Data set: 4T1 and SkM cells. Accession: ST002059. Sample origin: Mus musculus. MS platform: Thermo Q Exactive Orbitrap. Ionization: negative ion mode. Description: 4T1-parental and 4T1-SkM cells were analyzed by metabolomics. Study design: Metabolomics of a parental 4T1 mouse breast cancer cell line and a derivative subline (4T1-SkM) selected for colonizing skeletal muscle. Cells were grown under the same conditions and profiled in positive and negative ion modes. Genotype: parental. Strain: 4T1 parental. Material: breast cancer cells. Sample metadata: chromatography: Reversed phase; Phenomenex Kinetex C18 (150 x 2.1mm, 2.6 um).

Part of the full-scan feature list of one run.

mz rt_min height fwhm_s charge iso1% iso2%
163.062 3.48 2.8e4 9 - - -
148.051 3.48 2.3e4 17 - - -
136.050 3.48 2.1e4 13 - - -
198.078 3.48 2.1e4 13 - - -
236.096 3.48 1.8e4 55 - - -
161.082 3.48 1.5e4 12 - - -
150.066 3.48 1.4e4 8 - - -
134.071 3.48 8.1e3 6 - - -
191.057 3.48 7.6e3 17 - - -
164.046 3.48 7.5e3 20 - - -
255.088 3.48 5.1e3 5 - - -
173.082 3.49 1.4e4 6 - - -
162.066 3.49 9.0e3 8 - - -
121.039 3.49 7.9e3 17 - - -
144.042 3.49 6.5e3 4 - - -
226.084 3.49 6.1e3 19 - - -
595.373 3.49 5.4e3 16 - - -
201.957 3.49 5.2e3 20 - - -
513.356 3.49 5.1e3 5 - - -
655.457 3.49 4.7e3 17 - - -
756.530 3.49 4.6e3 17 - - -
307.194 3.49 4.2e3 17 - - -
671.351 3.49 3.4e3 7 - - -
704.598 3.49 3.0e3 5 - - -
485.271 3.49 6.7e3 48 - - -
311.169 3.50 9.0e4 58 1 18 -
325.184 3.50 7.3e4 58 1 19 5
126.904 3.50 6.3e4 30 - - -
297.153 3.50 3.6e4 46 - - -
182.046 3.50 2.3e4 5 - - -
145.014 3.50 2.0e4 4 - - -
168.030 3.50 1.7e4 5 - - -
146.035 3.50 1.7e4 9 - - -
175.062 3.50 1.7e4 5 - - -
135.030 3.50 1.5e4 6 - - -
173.046 3.50 1.5e4 5 - - -
174.078 3.50 1.4e4 6 - - -
133.991 3.50 1.4e4 45 - - -
474.387 3.50 1.2e4 21 - - -
252.100 3.50 1.2e4 13 - - -
